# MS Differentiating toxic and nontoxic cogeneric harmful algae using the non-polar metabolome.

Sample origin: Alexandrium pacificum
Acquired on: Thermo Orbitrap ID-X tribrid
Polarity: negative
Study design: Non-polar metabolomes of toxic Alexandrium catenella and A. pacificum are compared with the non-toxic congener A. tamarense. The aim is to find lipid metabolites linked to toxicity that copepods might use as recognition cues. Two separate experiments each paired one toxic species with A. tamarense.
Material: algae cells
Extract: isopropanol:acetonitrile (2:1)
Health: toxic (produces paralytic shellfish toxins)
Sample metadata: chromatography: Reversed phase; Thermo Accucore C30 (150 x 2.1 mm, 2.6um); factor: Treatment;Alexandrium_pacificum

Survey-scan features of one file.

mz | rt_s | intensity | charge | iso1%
611.525 | 176 | 4.5e5 | - | -
787.467 | 176 | 3.6e5 | - | -
663.448 | 176 | 2.8e5 | 1 | 50
669.437 | 176 | 2.0e5 | - | -
927.533 | 176 | 1.9e5 | - | -
853.641 | 176 | 1.7e5 | - | -
789.537 | 176 | 1.6e5 | - | -
437.400 | 176 | 1.5e5 | - | -
381.337 | 176 | 1.4e5 | - | -
898.627 | 176 | 7.3e5 | 1 | 52
867.559 | 176 | 6.6e5 | 1 | 55
1047.552 | 176 | 3.5e5 | 1 | 63
711.423 | 176 | 3.1e5 | 1 | 40
522.462 | 176 | 2.7e5 | - | -
463.416 | 176 | 2.6e5 | - | -
355.019 | 176 | 2.0e5 | - | -
823.569 | 177 | 8.0e5 | 1 | 43
664.479 | 177 | 4.1e5 | 1 | 35
876.584 | 177 | 6.1e5 | - | -
778.457 | 177 | 3.7e5 | 1 | 53
689.500 | 177 | 3.4e5 | 1 | 38
1002.689 | 177 | 3.3e5 | 1 | 64
547.475 | 177 | 3.1e5 | 1 | 30
623.452 | 177 | 3.0e5 | - | -
655.413 | 177 | 2.9e5 | 1 | 44
560.398 | 177 | 1.8e5 | - | -
403.346 | 177 | 1.8e5 | - | -
854.563 | 177 | 1.6e5 | - | -
637.467 | 177 | 1.5e5 | - | -
654.450 | 177 | 1.5e5 | - | -
565.447 | 178 | 6.9e5 | 1 | 27
705.429 | 178 | 6.4e5 | 1 | 45
462.359 | 178 | 5.5e5 | 1 | 30
467.447 | 178 | 4.6e5 | - | -
806.564 | 178 | 4.1e5 | 1 | 37
883.483 | 178 | 3.8e5 | 1 | 42
409.369 | 178 | 3.0e5 | 1 | 30
853.579 | 178 | 2.8e5 | 1 | 67
527.353 | 178 | 1.6e5 | - | -
903.472 | 178 | 1.6e5 | - | -
159.975 | 178 | 1.5e5 | - | -
827.496 | 178 | 4.8e5 | 1 | 50
1255.670 | 178 | 3.2e5 | 1 | 73
805.467 | 178 | 2.4e5 | - | -
658.482 | 178 | 1.5e5 | - | -
749.451 | 178 | 1.5e5 | - | -
953.473 | 179 | 6.3e5 | 1 | 60
814.548 | 179 | 2.3e5 | 1 | 75
1609.992 | 179 | 2.3e5 | 1 | 87
665.417 | 179 | 2.1e5 | - | -
913.601 | 179 | 1.8e5 | - | -
696.506 | 180 | 8.2e5 | 1 | 44
668.511 | 180 | 6.2e5 | 1 | 55
856.485 | 180 | 1.4e5 | - | -
829.467 | 180 | 1.0e6 | 1 | 50
695.510 | 180 | 3.9e5 | - | -
651.483 | 180 | 2.7e5 | - | -
172.830 | 180 | 2.6e5 | - | -
691.479 | 180 | 2.5e5 | - | -
898.573 | 180 | 1.8e5 | - | -
453.359 | 180 | 1.7e5 | - | -
707.474 | 180 | 1.7e5 | - | -
1097.568 | 180 | 1.5e5 | - | -
564.344 | 181 | 9.4e5 | 1 | 37
1732.013 | 181 | 6.2e5 | 1 | 120
908.486 | 181 | 6.2e5 | 1 | 34
553.449 | 181 | 5.9e5 | - | -
1631.980 | 181 | 5.5e5 | 1 | 85
618.458 | 181 | 4.7e5 | 1 | 32
1824.075 | 181 | 3.2e5 | 1 | 98
525.490 | 181 | 2.6e5 | - | -
843.437 | 181 | 2.1e5 | - | -
615.462 | 181 | 1.5e5 | - | -
346.177 | 181 | 1.5e5 | - | -
170.833 | 181 | 5.4e5 | - | -
940.513 | 181 | 3.8e5 | 1 | 48
195.811 | 181 | 3.6e5 | - | -
197.808 | 181 | 3.6e5 | - | -
168.836 | 181 | 3.1e5 | - | -
629.455 | 181 | 2.6e5 | 1 | 45
589.447 | 181 | 2.2e5 | - | -
199.805 | 181 | 2.1e5 | - | -
577.520 | 181 | 1.6e5 | - | -
851.495 | 182 | 8.1e5 | 1 | 52
741.495 | 182 | 3.3e5 | 1 | 50
613.460 | 182 | 2.3e5 | - | -
1005.502 | 182 | 2.0e5 | - | -
540.509 | 182 | 1.9e5 | - | -
696.514 | 182 | 1.9e5 | - | -
702.443 | 182 | 1.7e5 | - | -
586.414 | 182 | 1.4e5 | - | -
859.546 | 182 | 2.2e5 | - | -
1771.111 | 182 | 2.0e5 | - | -
615.463 | 182 | 1.7e5 | - | -
825.549 | 182 | 1.6e5 | - | -
967.665 | 183 | 5.0e5 | 1 | 65
821.493 | 183 | 2.3e5 | - | -
683.474 | 183 | 1.6e5 | - | -
929.548 | 183 | 1.6e5 | - | -
1212.917 | 183 | 1.6e5 | - | -
575.468 | 183 | 1.5e5 | - | -
846.574 | 184 | 3.6e5 | 1 | 57
897.570 | 184 | 2.9e5 | - | -
883.483 | 184 | 2.2e5 | - | -
837.585 | 184 | 2.0e5 | - | -
802.548 | 184 | 1.9e5 | - | -
626.544 | 184 | 1.5e5 | - | -
1093.617 | 185 | 9.2e5 | 1 | 65
781.478 | 185 | 8.3e5 | 1 | 41
505.333 | 185 | 5.7e5 | 1 | 41
821.995 | 185 | 2.4e5 | - | -
763.646 | 185 | 1.4e5 | - | -
704.495 | 185 | 4.5e5 | 1 | 40
709.599 | 185 | 3.2e5 | - | -
678.495 | 185 | 2.4e5 | - | -
715.456 | 185 | 2.3e5 | - | -
805.467 | 185 | 1.9e5 | - | -
499.320 | 185 | 1.8e5 | - | -
716.487 | 185 | 1.5e5 | - | -
625.541 | 186 | 3.8e5 | - | -
159.975 | 186 | 3.0e5 | - | -
751.609 | 186 | 3.0e5 | - | -
816.481 | 186 | 2.6e5 | - | -
612.430 | 186 | 1.6e5 | - | -
929.473 | 186 | 1.6e5 | - | -
669.404 | 186 | 1.0e6 | 1 | 47
855.595 | 186 | 4.9e5 | 1 | 68
384.189 | 186 | 4.1e5 | - | -
283.265 | 186 | 3.9e5 | - | -
1543.056 | 186 | 3.8e5 | 1 | 81
653.536 | 186 | 3.3e5 | - | -
702.472 | 186 | 2.7e5 | 1 | 42
672.497 | 186 | 2.5e5 | 1 | 61
791.511 | 186 | 2.3e5 | 1 | 55
231.932 | 186 | 2.2e5 | - | -
381.195 | 186 | 2.0e5 | - | -
796.504 | 186 | 1.9e5 | - | -
766.628 | 186 | 1.9e5 | - | -
355.321 | 186 | 1.6e5 | - | -
1612.009 | 186 | 1.6e5 | - | -
1292.958 | 186 | 1.4e5 | - | -
156.981 | 186 | 1.4e5 | - | -
719.453 | 186 | 1.4e5 | - | -
858.501 | 187 | 7.0e5 | 1 | 49
1688.096 | 187 | 1.7e5 | - | -
680.510 | 187 | 1.4e5 | - | -
790.548 | 187 | 8.7e5 | 1 | 44
1674.101 | 187 | 4.0e5 | - | -
896.517 | 187 | 3.0e5 | - | -
788.486 | 187 | 2.8e5 | - | -
744.459 | 187 | 2.8e5 | - | -
1673.098 | 187 | 2.4e5 | - | -
795.506 | 187 | 2.3e5 | - | -
760.454 | 187 | 2.1e5 | - | -
753.625 | 187 | 1.7e5 | - | -
839.564 | 188 | 7.3e5 | 1 | 57
663.448 | 188 | 5.3e5 | - | -
405.017 | 188 | 2.0e5 | - | -
669.452 | 188 | 1.8e5 | - | -
723.614 | 188 | 1.8e5 | - | -
1253.773 | 188 | 1.7e5 | 1 | 84
648.484 | 188 | 1.4e5 | - | -
853.511 | 188 | 1.1e6 | 1 | 73
593.405 | 188 | 9.7e5 | 1 | 40
939.530 | 188 | 9.4e5 | 1 | 53
662.446 | 188 | 6.8e5 | - | -
763.388 | 188 | 2.6e5 | - | -
647.453 | 188 | 2.3e5 | - | -
482.467 | 188 | 1.8e5 | - | -
866.579 | 189 | 1.1e6 | 1 | 56
741.471 | 189 | 1.0e6 | 1 | 42
1559.980 | 189 | 8.1e5 | 1 | 113
813.483 | 189 | 8.0e5 | 1 | 50
729.472 | 189 | 8.0e5 | 1 | 43
574.414 | 189 | 6.5e5 | 1 | 33
703.456 | 189 | 4.7e5 | 1 | 49
591.499 | 189 | 3.9e5 | - | -
743.558 | 189 | 2.9e5 | 1 | 60
1031.595 | 189 | 2.6e5 | - | -
695.619 | 189 | 2.3e5 | - | -
691.470 | 189 | 1.8e5 | - | -
729.516 | 189 | 1.6e5 | - | -
780.608 | 189 | 1.6e5 | - | -
669.495 | 189 | 1.6e5 | - | -
455.353 | 189 | 1.4e5 | - | -
549.490 | 190 | 7.2e5 | 1 | 37
170.833 | 190 | 4.8e5 | - | -
673.468 | 190 | 4.2e5 | 1 | 54
521.459 | 190 | 4.0e5 | - | -
1055.596 | 190 | 3.5e5 | 1 | 91
168.836 | 190 | 2.8e5 | - | -
696.542 | 190 | 2.4e5 | - | -
605.397 | 190 | 2.4e5 | - | -
1253.825 | 190 | 2.2e5 | - | -
747.614 | 190 | 2.0e5 | - | -
710.602 | 190 | 1.9e5 | - | -
689.572 | 190 | 1.9e5 | - | -
553.520 | 190 | 1.8e5 | - | -
664.451 | 190 | 1.8e5 | - | -
524.441 | 190 | 1.7e5 | - | -
805.620 | 190 | 1.7e5 | - | -
764.613 | 190 | 1.5e5 | - | -
637.541 | 190 | 8.5e5 | 1 | 41
641.478 | 190 | 6.6e5 | 1 | 48
693.567 | 190 | 6.1e5 | 1 | 40
197.808 | 190 | 6.0e5 | - | -
741.495 | 190 | 5.4e5 | 1 | 46
707.583 | 190 | 4.9e5 | - | -
677.572 | 190 | 4.9e5 | 1 | 54
195.811 | 190 | 4.5e5 | - | -
619.530 | 190 | 4.3e5 | 1 | 56
199.805 | 190 | 3.0e5 | - | -
721.599 | 190 | 2.9e5 | - | -
735.615 | 190 | 2.6e5 | 1 | 57
639.557 | 190 | 2.5e5 | 1 | 60
769.465 | 190 | 2.2e5 | - | -
793.656 | 190 | 2.1e5 | - | -
675.557 | 190 | 2.1e5 | - | -
495.370 | 190 | 2.1e5 | - | -
719.620 | 190 | 1.9e5 | - | -
752.613 | 190 | 1.9e5 | - | -
661.541 | 190 | 1.9e5 | - | -
664.560 | 190 | 1.7e5 | - | -
681.603 | 190 | 1.6e5 | - | -
849.682 | 190 | 1.6e5 | - | -
665.609 | 190 | 1.6e5 | - | -
682.571 | 190 | 1.5e5 | - | -
863.662 | 190 | 1.5e5 | - | -
831.455 | 191 | 7.5e5 | 1 | 49
481.427 | 191 | 6.9e5 | 1 | 40
621.546 | 191 | 5.6e5 | 1 | 58
1527.943 | 191 | 5.5e5 | 1 | 103
664.479 | 191 | 5.3e5 | 1 | 45
511.438 | 191 | 4.5e5 | 1 | 49
692.421 | 191 | 3.7e5 | - | -
661.578 | 191 | 2.6e5 | - | -
914.579 | 191 | 2.5e5 | 1 | 51
733.574 | 191 | 2.5e5 | 1 | 54
564.507 | 191 | 2.0e5 | - | -
791.641 | 191 | 2.0e5 | - | -
975.609 | 191 | 1.9e5 | - | -
591.535 | 191 | 1.8e5 | - | -
625.468 | 191 | 1.7e5 | - | -
1583.982 | 191 | 1.7e5 | - | -
750.634 | 191 | 1.7e5 | - | -
819.636 | 191 | 1.6e5 | - | -
1071.633 | 191 | 1.5e5 | - | -
809.652 | 191 | 1.4e5 | - | -
493.427 | 191 | 9.8e5 | 1 | 30
665.572 | 191 | 7.4e5 | 1 | 34
411.384 | 191 | 7.3e5 | 1 | 33
686.477 | 191 | 6.0e5 | 1 | 49
649.541 | 191 | 5.6e5 | - | -
423.385 | 191 | 5.2e5 | 1 | 34
398.372 | 191 | 5.0e5 | - | -
481.463 | 191 | 4.8e5 | - | -
679.588 | 191 | 4.1e5 | - | -
691.588 | 191 | 3.8e5 | - | -
607.567 | 191 | 3.6e5 | 1 | 45
650.500 | 191 | 3.6e5 | - | -
539.506 | 191 | 3.5e5 | - | -
955.564 | 191 | 3.5e5 | 1 | 54
728.459 | 191 | 3.3e5 | 1 | 28
887.532 | 191 | 2.7e5 | 1 | 66
623.562 | 191 | 2.4e5 | - | -
719.583 | 191 | 2.3e5 | - | -
592.502 | 191 | 2.1e5 | - | -
711.505 | 191 | 2.0e5 | - | -
425.400 | 191 | 2.0e5 | - | -
647.525 | 191 | 1.8e5 | - | -
485.433 | 191 | 1.7e5 | - | -
851.662 | 191 | 1.4e5 | - | -
479.411 | 192 | 1.0e6 | 1 | 38
666.495 | 192 | 9.7e5 | 1 | 45
665.463 | 192 | 6.8e5 | 1 | 39
1535.981 | 192 | 5.8e5 | 1 | 87
981.580 | 192 | 4.7e5 | 1 | 61
807.482 | 192 | 4.0e5 | 1 | 48
600.430 | 192 | 3.9e5 | 1 | 40
1143.634 | 192 | 3.3e5 | 1 | 68
605.515 | 192 | 3.0e5 | 1 | 58
1763.074 | 192 | 2.0e5 | - | -
1111.589 | 192 | 1.8e5 | - | -
807.672 | 192 | 1.7e5 | - | -
835.667 | 192 | 1.6e5 | - | -
239.060 | 192 | 1.4e5 | - | -
877.216 | 193 | 7.5e5 | 1 | 63
885.499 | 193 | 4.0e5 | 1 | 75
1635.064 | 193 | 2.8e5 | 1 | 132
1689.110 | 193 | 3.2e5 | 1 | 113
997.590 | 193 | 1.6e5 | - | -
984.583 | 194 | 4.9e5 | 1 | 65
1915.199 | 194 | 4.3e5 | 1 | 114
1065.271 | 194 | 1.9e5 | - | -
772.558 | 194 | 1.8e5 | - | -
721.469 | 194 | 1.6e5 | - | -
459.327 | 194 | 1.4e5 | - | -
837.516 | 194 | 4.4e5 | 1 | 55
906.567 | 194 | 4.2e5 | 1 | 59
828.548 | 194 | 3.3e5 | 1 | 50
931.688 | 194 | 2.2e5 | 1 | 59
731.558 | 194 | 1.9e5 | - | -
856.572 | 194 | 1.8e5 | - | -
931.564 | 195 | 4.5e5 | 1 | 50
740.532 | 195 | 2.0e5 | 1 | 43
739.479 | 195 | 1.8e5 | - | -
788.486 | 196 | 1.7e5 | - | -
1688.162 | 196 | 8.1e5 | 1 | 110
839.499 | 196 | 7.3e5 | 1 | 45
751.467 | 196 | 1.5e5 | - | -
1739.124 | 196 | 1.5e5 | 1 | 125
791.487 | 197 | 8.6e5 | 1 | 51
753.471 | 197 | 3.9e5 | 1 | 58
691.455 | 197 | 6.0e5 | 1 | 40
649.468 | 197 | 2.2e5 | 1 | 52
833.553 | 197 | 1.8e5 | 1 | 72
662.464 | 197 | 1.4e5 | - | -
1588.129 | 198 | 1.1e6 | 1 | 89
1639.094 | 198 | 4.8e5 | 1 | 86
743.511 | 198 | 4.1e5 | 1 | 48
806.535 | 198 | 3.4e5 | 1 | 60
884.551 | 198 | 6.7e5 | 1 | 53
650.500 | 198 | 5.5e5 | 1 | 40
1422.993 | 198 | 4.8e5 | 1 | 91
575.504 | 198 | 3.8e5 | - | -
638.581 | 198 | 1.4e5 | - | -
716.532 | 199 | 6.1e5 | 1 | 54
779.487 | 199 | 5.0e5 | 1 | 52
935.514 | 199 | 3.1e5 | 1 | 61
688.462 | 199 | 3.0e5 | - | -
719.620 | 199 | 2.4e5 | - | -
715.479 | 199 | 2.1e5 | 1 | 38
751.646 | 199 | 2.0e5 | 1 | 61
705.604 | 199 | 1.9e5 | - | -
735.651 | 199 | 1.5e5 | - | -
679.588 | 199 | 7.6e5 | 1 | 37
563.504 | 199 | 7.2e5 | 1 | 45
495.443 | 199 | 5.4e5 | 1 | 41
691.479 | 199 | 5.4e5 | 1 | 39
423.385 | 199 | 5.3e5 | 1 | 29
831.538 | 199 | 5.2e5 | 1 | 50
511.438 | 199 | 4.0e5 | 1 | 36
760.558 | 199 | 3.8e5 | 1 | 39
523.438 | 199 | 3.4e5 | 1 | 35
695.583 | 199 | 3.2e5 | 1 | 47
663.593 | 199 | 3.1e5 | 1 | 48
535.474 | 199 | 3.0e5 | - | -
705.471 | 199 | 2.8e5 | 1 | 45
647.562 | 199 | 2.0e5 | - | -
723.484 | 199 | 2.0e5 | - | -
761.630 | 199 | 1.6e5 | - | -
624.529 | 199 | 1.6e5 | - | -
763.646 | 199 | 1.6e5 | - | -
591.463 | 199 | 1.5e5 | - | -
775.646 | 199 | 1.4e5 | - | -
482.430 | 199 | 1.4e5 | - | -
789.495 | 200 | 8.7e5 | 1 | 61
694.437 | 200 | 6.2e5 | - | -
653.572 | 200 | 4.2e5 | 1 | 43
605.551 | 200 | 4.1e5 | 1 | 41
551.506 | 200 | 4.0e5 | 1 | 41
765.625 | 200 | 3.6e5 | - | -
663.557 | 200 | 3.4e5 | - | -
607.567 | 200 | 3.3e5 | - | -
721.599 | 200 | 3.3e5 | 1 | 39
637.577 | 200 | 3.0e5 | - | -
633.546 | 200 | 2.9e5 | 1 | 37
749.630 | 200 | 2.8e5 | - | -
737.630 | 200 | 2.4e5 | 1 | 52
666.576 | 200 | 2.4e5 | - | -
985.519 | 200 | 2.4e5 | 1 | 74
653.536 | 200 | 2.4e5 | 1 | 52
355.321 | 200 | 2.2e5 | - | -
735.578 | 200 | 2.2e5 | - | -
777.625 | 200 | 2.1e5 | 1 | 43
793.620 | 200 | 2.1e5 | - | -
577.483 | 200 | 2.1e5 | - | -
729.471 | 200 | 2.0e5 | - | -
821.651 | 200 | 2.0e5 | 1 | 70
853.579 | 200 | 2.0e5 | - | -
173.436 | 200 | 1.9e5 | - | -
553.449 | 200 | 1.8e5 | - | -
684.484 | 200 | 1.8e5 | - | -
736.618 | 200 | 1.8e5 | - | -
593.478 | 200 | 1.8e5 | - | -
723.614 | 200 | 1.7e5 | - | -
823.667 | 200 | 1.6e5 | 1 | 66
748.498 | 200 | 1.5e5 | - | -
293.176 | 200 | 1.5e5 | - | -
714.471 | 200 | 1.5e5 | - | -
725.500 | 200 | 1.5e5 | - | -
934.626 | 200 | 1.5e5 | - | -
664.516 | 200 | 1.4e5 | - | -
745.467 | 200 | 1.4e5 | - | -
495.479 | 200 | 1.4e5 | - | -
637.541 | 201 | 8.4e5 | - | -
639.557 | 201 | 4.8e5 | 1 | 42
677.572 | 201 | 3.8e5 | - | -
708.586 | 201 | 2.6e5 | - | -
818.498 | 201 | 2.5e5 | 1 | 48
